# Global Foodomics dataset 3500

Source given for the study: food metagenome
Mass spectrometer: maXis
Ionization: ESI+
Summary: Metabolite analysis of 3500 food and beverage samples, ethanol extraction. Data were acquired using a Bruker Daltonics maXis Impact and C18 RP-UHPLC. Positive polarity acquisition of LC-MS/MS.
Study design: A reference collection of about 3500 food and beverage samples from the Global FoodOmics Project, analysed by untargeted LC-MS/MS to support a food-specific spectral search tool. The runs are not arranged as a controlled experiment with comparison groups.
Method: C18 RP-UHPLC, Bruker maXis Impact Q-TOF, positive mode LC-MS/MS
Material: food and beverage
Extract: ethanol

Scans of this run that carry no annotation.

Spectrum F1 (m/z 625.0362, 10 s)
{"mz": [477.9899, 540.0063, 558.0160, 622.0289, 623.0323],
 "y": [4, 11, 3, 100, 17]}

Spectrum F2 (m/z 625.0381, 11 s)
{"mz": [477.9895, 540.0056, 558.0166, 622.0290, 623.0316],
 "y": [4, 12, 4, 100, 17]}

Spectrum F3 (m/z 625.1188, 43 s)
{"mz": [477.9889, 540.0062, 558.0161, 622.0290, 623.0325],
 "y": [4, 13, 4, 100, 22]}

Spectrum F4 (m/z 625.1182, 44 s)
{"mz": [393.9696, 475.9932, 477.9890, 540.0057, 558.0164, 622.0286, 623.0323],
 "y": [3, 3, 5, 13, 5, 100, 22]}

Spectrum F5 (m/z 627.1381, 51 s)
{"mz": [139.0416, 477.9964, 542.0108, 560.0262, 623.0341, 624.0348, 625.0344],
 "y": [5, 4, 11, 4, 7, 100, 16]}

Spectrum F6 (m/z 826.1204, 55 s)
{"mz": [188.0708, 205.0976, 622.0284, 623.0295],
 "y": [33, 10, 100, 21]}

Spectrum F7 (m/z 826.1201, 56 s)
{"mz": [188.0705, 189.0731, 205.0962, 206.0973, 622.0297, 623.0316],
 "y": [35, 6, 10, 3, 100, 15]}

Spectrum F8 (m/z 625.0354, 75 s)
{"mz": [477.9887, 540.0052, 558.0172, 622.0289, 623.0316],
 "y": [5, 11, 4, 100, 18]}

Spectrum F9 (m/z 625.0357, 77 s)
{"mz": [477.9893, 540.0056, 558.0165, 622.0292, 623.0317],
 "y": [4, 11, 4, 100, 18]}

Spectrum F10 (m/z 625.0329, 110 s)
{"mz": [477.9891, 540.0059, 558.0160, 622.0289, 623.0316],
 "y": [4, 11, 4, 100, 18]}

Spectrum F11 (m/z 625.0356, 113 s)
{"mz": [477.9901, 540.0065, 558.0156, 622.0292, 623.0326],
 "y": [4, 11, 4, 100, 17]}

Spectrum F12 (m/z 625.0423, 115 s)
{"mz": [477.9890, 540.0055, 558.0166, 622.0288, 623.0317],
 "y": [4, 11, 4, 100, 17]}

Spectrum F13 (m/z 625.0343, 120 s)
{"mz": [477.9889, 540.0056, 558.0165, 622.0291, 623.0324],
 "y": [4, 11, 4, 100, 17]}

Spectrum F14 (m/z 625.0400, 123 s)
{"mz": [477.9893, 540.0053, 558.0163, 622.0289, 623.0317],
 "y": [5, 12, 4, 100, 17]}

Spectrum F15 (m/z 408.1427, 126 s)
{"mz": [144.0367, 166.0460, 175.0525, 195.0848, 204.0602, 217.0696, 232.0720, 241.0772, 287.0672, 320.1064],
 "y": [14, 25, 15, 12, 20, 26, 100, 84, 11, 29]}

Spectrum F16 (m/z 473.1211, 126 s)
{"mz": [84.9600, 102.9706, 195.0869, 279.0386, 280.0414, 287.0660, 297.0507, 298.0534, 315.0604, 316.0625],
 "y": [35, 8, 7, 13, 8, 5, 73, 5, 100, 11]}

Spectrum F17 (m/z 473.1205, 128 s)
{"mz": [84.9605, 195.0856, 279.0401, 283.0629, 287.0654, 297.0518, 298.0550, 299.0406, 315.0611, 316.0666],
 "y": [50, 6, 17, 4, 10, 72, 6, 5, 100, 10]}

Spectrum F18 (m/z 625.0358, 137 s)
{"mz": [477.9892, 540.0060, 558.0165, 622.0291, 623.0319],
 "y": [4, 11, 4, 100, 17]}

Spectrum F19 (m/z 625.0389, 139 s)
{"mz": [477.9897, 540.0051, 558.0167, 622.0288, 623.0309],
 "y": [4, 11, 4, 100, 18]}

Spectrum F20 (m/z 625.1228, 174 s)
{"mz": [475.9936, 477.9887, 540.0059, 558.0170, 622.0289, 623.0321],
 "y": [3, 4, 13, 5, 100, 21]}

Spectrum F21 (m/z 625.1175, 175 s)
{"mz": [393.9707, 455.9878, 475.9933, 477.9890, 540.0058, 558.0167, 622.0288, 623.0318],
 "y": [3, 3, 4, 6, 14, 5, 100, 20]}

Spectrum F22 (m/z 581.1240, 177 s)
{"mz": [127.0397, 139.0386, 151.0382, 163.0396, 181.0484, 233.0440, 247.0596, 379.0779, 395.0788, 415.1052],
 "y": [8, 100, 9, 20, 11, 12, 8, 8, 11, 11]}

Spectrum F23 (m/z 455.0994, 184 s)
{"mz": [123.0440, 139.0395, 140.0426, 178.9996, 197.0152, 209.0132, 227.0218, 329.0307, 347.0457, 365.0546],
 "y": [15, 100, 8, 12, 8, 8, 9, 8, 25, 32]}

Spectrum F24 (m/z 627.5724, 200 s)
{"mz": [139.0377, 151.0388, 303.0509, 479.9893, 539.9996, 542.0055, 622.0364, 623.0266, 624.0350, 625.0381],
 "y": [21, 6, 6, 6, 6, 10, 8, 7, 100, 12]}

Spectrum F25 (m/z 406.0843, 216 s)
{"mz": [201.0072, 219.0165, 237.0280, 303.0505, 304.0519, 305.0585, 359.0057, 377.0187, 395.0278, 396.0337],
 "y": [6, 12, 18, 100, 17, 5, 7, 24, 26, 5]}

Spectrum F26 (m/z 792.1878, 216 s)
{"mz": [153.0182, 303.0494, 304.0541, 365.0761, 383.0887, 406.0875, 493.1532, 494.1633, 509.1182, 510.1230],
 "y": [14, 100, 15, 18, 11, 15, 66, 12, 49, 9]}

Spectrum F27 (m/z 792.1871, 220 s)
{"mz": [145.0503, 153.0194, 303.0489, 304.0544, 365.0745, 383.0882, 451.1132, 491.1059, 493.1522, 494.1550],
 "y": [8, 5, 100, 18, 12, 22, 8, 24, 52, 7]}

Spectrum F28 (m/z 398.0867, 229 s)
{"mz": [98.9752, 192.0473, 219.0178, 237.0283, 287.0542, 288.0607, 361.0222, 362.0286, 379.0331, 380.0347],
 "y": [5, 7, 9, 15, 100, 17, 12, 3, 13, 4]}

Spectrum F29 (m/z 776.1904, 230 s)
{"mz": [139.0409, 147.0463, 153.0202, 287.0541, 288.0577, 303.0520, 384.0926, 491.1046, 493.1522, 494.1534],
 "y": [29, 13, 24, 100, 23, 33, 10, 21, 81, 16]}

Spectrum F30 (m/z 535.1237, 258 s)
{"mz": [139.0393, 225.0524, 229.0513, 231.0662, 243.0661, 271.0572, 351.0839, 367.0800, 379.0823, 397.0905],
 "y": [100, 13, 11, 27, 10, 14, 9, 10, 15, 16]}

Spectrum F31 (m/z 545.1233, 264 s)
{"mz": [147.0438, 148.0448, 201.0051, 219.0163, 237.0285, 255.0382, 291.0362, 347.0591, 365.0756, 491.1015],
 "y": [100, 12, 8, 11, 22, 8, 8, 8, 24, 11]}

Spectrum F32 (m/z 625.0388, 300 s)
{"mz": [477.9897, 540.0059, 558.0171, 622.0291, 623.0322],
 "y": [4, 12, 4, 100, 18]}

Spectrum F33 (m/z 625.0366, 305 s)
{"mz": [477.9890, 540.0054, 558.0161, 622.0289, 623.0314],
 "y": [5, 11, 4, 100, 18]}

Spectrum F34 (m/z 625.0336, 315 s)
{"mz": [477.9894, 540.0060, 558.0164, 622.0289, 623.0316],
 "y": [4, 11, 4, 100, 18]}

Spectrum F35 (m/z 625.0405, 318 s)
{"mz": [477.9893, 540.0054, 558.0163, 622.0291, 623.0322],
 "y": [5, 12, 4, 100, 17]}

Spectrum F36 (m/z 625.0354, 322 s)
{"mz": [477.9897, 540.0059, 558.0165, 622.0291, 623.0322],
 "y": [5, 12, 5, 100, 17]}

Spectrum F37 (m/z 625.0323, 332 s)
{"mz": [477.9887, 540.0047, 558.0161, 622.0286, 623.0312],
 "y": [4, 10, 4, 100, 17]}

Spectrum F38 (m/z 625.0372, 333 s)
{"mz": [393.9709, 475.9938, 477.9894, 540.0054, 558.0154, 622.0285, 623.0316],
 "y": [3, 3, 5, 12, 4, 100, 17]}

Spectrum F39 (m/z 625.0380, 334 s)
{"mz": [477.9889, 540.0060, 558.0154, 622.0288, 623.0316],
 "y": [5, 12, 4, 100, 18]}

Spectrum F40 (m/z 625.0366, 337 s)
{"mz": [477.9899, 540.0059, 558.0166, 622.0291, 623.0325],
 "y": [4, 11, 4, 100, 18]}

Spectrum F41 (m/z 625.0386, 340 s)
{"mz": [477.9895, 540.0056, 558.0181, 622.0292, 623.0314],
 "y": [4, 11, 4, 100, 19]}

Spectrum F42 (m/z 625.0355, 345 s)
{"mz": [477.9892, 540.0060, 558.0157, 622.0290, 623.0315],
 "y": [5, 11, 4, 100, 17]}

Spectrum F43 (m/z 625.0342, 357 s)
{"mz": [475.9937, 477.9886, 540.0062, 558.0169, 622.0291, 623.0320],
 "y": [3, 5, 13, 4, 100, 17]}

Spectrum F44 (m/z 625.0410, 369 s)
{"mz": [477.9886, 540.0056, 558.0152, 622.0288, 623.0321],
 "y": [4, 11, 4, 100, 18]}

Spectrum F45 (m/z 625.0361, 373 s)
{"mz": [477.9900, 540.0060, 558.0161, 622.0291, 623.0318],
 "y": [5, 11, 5, 100, 18]}

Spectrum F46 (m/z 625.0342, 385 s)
{"mz": [477.9884, 540.0058, 558.0164, 622.0289, 623.0319],
 "y": [4, 12, 4, 100, 17]}

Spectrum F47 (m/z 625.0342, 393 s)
{"mz": [477.9893, 540.0062, 558.0160, 622.0292, 623.0314],
 "y": [4, 11, 3, 100, 17]}

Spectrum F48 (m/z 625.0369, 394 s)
{"mz": [477.9896, 540.0054, 558.0167, 622.0288, 623.0318],
 "y": [5, 12, 4, 100, 17]}

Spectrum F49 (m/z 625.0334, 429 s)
{"mz": [475.9933, 477.9882, 540.0060, 558.0168, 622.0288, 623.0317],
 "y": [3, 5, 12, 4, 100, 18]}

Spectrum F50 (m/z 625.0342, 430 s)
{"mz": [393.9693, 475.9925, 477.9877, 540.0053, 558.0161, 622.0287, 623.0318],
 "y": [3, 3, 5, 12, 4, 100, 17]}

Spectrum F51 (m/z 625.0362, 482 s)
{"mz": [477.9899, 540.0061, 558.0166, 622.0294, 623.0320],
 "y": [5, 12, 4, 100, 18]}

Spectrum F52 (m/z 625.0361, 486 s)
{"mz": [477.9879, 540.0056, 558.0157, 622.0289, 623.0320],
 "y": [4, 10, 3, 100, 17]}

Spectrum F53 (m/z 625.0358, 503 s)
{"mz": [477.9896, 540.0056, 558.0168, 622.0289, 623.0323],
 "y": [6, 13, 4, 100, 17]}

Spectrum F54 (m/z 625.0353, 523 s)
{"mz": [475.9926, 477.9891, 540.0051, 558.0165, 622.0285, 623.0316],
 "y": [3, 5, 13, 4, 100, 18]}

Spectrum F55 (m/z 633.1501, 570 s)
{"mz": [223.0642, 225.0618, 285.0102, 287.0061, 301.0592, 355.0682, 356.0704, 357.0665, 358.0680, 633.1510],
 "y": [2, 2, 3, 2, 2, 2, 3, 5, 2, 100]}

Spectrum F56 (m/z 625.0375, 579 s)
{"mz": [477.9892, 540.0063, 558.0157, 622.0287, 623.0324],
 "y": [5, 11, 4, 100, 17]}

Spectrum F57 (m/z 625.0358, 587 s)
{"mz": [477.9880, 540.0057, 558.0164, 622.0288, 623.0316],
 "y": [4, 11, 4, 100, 17]}

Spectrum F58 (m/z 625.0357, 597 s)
{"mz": [477.9887, 540.0056, 558.0163, 622.0289, 623.0316],
 "y": [5, 11, 4, 100, 18]}

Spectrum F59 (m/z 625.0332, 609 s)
{"mz": [477.9886, 540.0052, 558.0153, 622.0290, 623.0312],
 "y": [4, 11, 4, 100, 18]}

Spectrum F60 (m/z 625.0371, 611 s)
{"mz": [477.9899, 540.0054, 558.0165, 622.0289, 623.0321],
 "y": [4, 12, 4, 100, 17]}

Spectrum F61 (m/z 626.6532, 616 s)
{"mz": [476.9943, 477.9963, 478.9917, 541.0076, 542.0150, 559.0183, 622.0338, 623.0309, 624.0323, 625.0358],
 "y": [6, 4, 7, 14, 6, 5, 4, 100, 65, 8]}

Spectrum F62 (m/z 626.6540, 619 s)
{"mz": [393.9713, 456.9852, 478.9897, 541.0111, 542.0094, 559.0207, 622.0308, 623.0319, 624.0329, 625.0370],
 "y": [5, 4, 6, 14, 8, 5, 5, 100, 64, 7]}

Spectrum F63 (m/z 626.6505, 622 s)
{"mz": [477.0009, 477.9912, 478.9927, 541.0056, 542.0103, 559.0211, 622.0278, 623.0309, 624.0327, 625.0339],
 "y": [4, 7, 7, 14, 4, 5, 4, 100, 58, 7]}

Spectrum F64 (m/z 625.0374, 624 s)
{"mz": [477.9886, 540.0060, 558.0161, 622.0287, 623.0320],
 "y": [5, 12, 4, 100, 17]}

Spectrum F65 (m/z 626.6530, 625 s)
{"mz": [393.9708, 476.9962, 478.9976, 541.0068, 542.0154, 559.0209, 622.0322, 623.0314, 624.0332, 625.0340],
 "y": [4, 4, 7, 19, 9, 8, 5, 100, 78, 7]}

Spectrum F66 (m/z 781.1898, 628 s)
{"mz": [223.0654, 285.0070, 300.0671, 355.0712, 356.0686, 357.0688, 373.1019, 781.1879],
 "y": [4, 4, 6, 5, 4, 8, 4, 100]}

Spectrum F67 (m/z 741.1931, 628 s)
{"mz": [149.0443, 167.0539, 225.0448, 239.0937, 299.0619, 300.0640, 301.0606, 344.9772, 359.0287, 415.0357],
 "y": [31, 35, 29, 33, 100, 27, 23, 22, 73, 26]}

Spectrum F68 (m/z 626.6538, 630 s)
{"mz": [476.9971, 477.9900, 478.9932, 540.0096, 541.0072, 559.0237, 622.0263, 623.0327, 624.0331, 625.0356],
 "y": [6, 5, 5, 5, 14, 5, 5, 100, 75, 9]}

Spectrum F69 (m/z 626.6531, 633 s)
{"mz": [331.9511, 478.9924, 540.0042, 541.0102, 542.0123, 559.0207, 622.0356, 623.0313, 624.0321, 625.0356],
 "y": [5, 5, 5, 16, 10, 7, 4, 100, 65, 8]}

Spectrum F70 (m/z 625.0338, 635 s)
{"mz": [477.9894, 540.0067, 558.0157, 622.0289, 623.0320],
 "y": [4, 11, 4, 100, 18]}

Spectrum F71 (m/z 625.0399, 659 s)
{"mz": [477.9896, 540.0059, 558.0168, 622.0286, 623.0312],
 "y": [5, 11, 4, 100, 17]}

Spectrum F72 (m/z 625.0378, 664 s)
{"mz": [477.9887, 540.0064, 558.0162, 622.0289, 623.0317],
 "y": [4, 11, 4, 100, 18]}

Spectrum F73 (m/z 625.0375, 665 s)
{"mz": [475.9926, 477.9898, 540.0060, 558.0171, 622.0291, 623.0320],
 "y": [3, 5, 12, 5, 100, 18]}

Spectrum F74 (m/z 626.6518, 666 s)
{"mz": [456.9902, 477.9921, 478.9895, 540.0019, 541.0092, 542.0092, 559.0170, 623.0317, 624.0335, 625.0397],
 "y": [4, 5, 7, 4, 13, 7, 4, 100, 57, 7]}

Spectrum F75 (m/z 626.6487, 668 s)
{"mz": [331.9511, 478.9926, 540.0138, 541.0072, 542.0078, 559.0141, 622.0291, 623.0317, 624.0362, 625.0405],
 "y": [4, 6, 5, 16, 6, 5, 6, 100, 68, 5]}

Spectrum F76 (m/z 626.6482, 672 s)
{"mz": [477.9901, 478.9983, 540.0016, 541.0099, 542.0099, 559.0170, 622.0312, 623.0311, 624.0342, 625.0358],
 "y": [4, 5, 4, 15, 5, 4, 5, 100, 65, 7]}

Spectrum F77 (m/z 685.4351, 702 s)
{"mz": [216.0059, 685.4371],
 "y": [2, 100]}

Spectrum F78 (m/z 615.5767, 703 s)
{"mz": [615.5807],
 "y": [100]}

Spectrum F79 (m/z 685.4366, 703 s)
{"mz": [685.2982, 685.4362],
 "y": [1, 100]}

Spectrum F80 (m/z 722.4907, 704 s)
{"mz": [495.2656, 496.2673, 551.3298, 552.3329, 607.3900, 608.3952, 663.4551, 664.4626, 685.4367, 686.4399],
 "y": [25, 7, 28, 9, 27, 9, 18, 13, 100, 26]}

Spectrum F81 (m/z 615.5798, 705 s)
{"mz": [237.9819, 615.5810],
 "y": [5, 100]}

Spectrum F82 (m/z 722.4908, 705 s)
{"mz": [495.2644, 496.2733, 551.3294, 552.3362, 607.3906, 608.3915, 663.4554, 664.4571, 685.4349, 686.4391],
 "y": [21, 9, 27, 10, 23, 10, 14, 10, 100, 35]}

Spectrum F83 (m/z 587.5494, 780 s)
{"mz": [587.5496],
 "y": [100]}

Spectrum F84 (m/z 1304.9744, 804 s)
{"mz": [264.8742, 266.9081, 622.0257, 681.9530, 701.9601, 702.9671, 703.9592, 704.9543, 711.9572, 1304.9653],
 "y": [4, 4, 7, 3, 100, 19, 42, 5, 6, 9]}

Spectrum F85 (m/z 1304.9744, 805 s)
{"mz": [622.0223, 681.9530, 701.9598, 702.9669, 703.9622, 704.9670, 711.9617, 713.9482, 1304.9738],
 "y": [8, 5, 100, 15, 48, 7, 10, 3, 10]}

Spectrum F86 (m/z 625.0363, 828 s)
{"mz": [477.9884, 540.0061, 558.0162, 622.0291, 623.0322],
 "y": [4, 11, 4, 100, 18]}

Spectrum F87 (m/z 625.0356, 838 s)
{"mz": [477.9883, 540.0057, 558.0163, 622.0287, 623.0314],
 "y": [5, 11, 4, 100, 18]}

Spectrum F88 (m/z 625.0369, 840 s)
{"mz": [477.9897, 540.0064, 558.0171, 622.0287, 623.0312],
 "y": [4, 11, 4, 100, 17]}
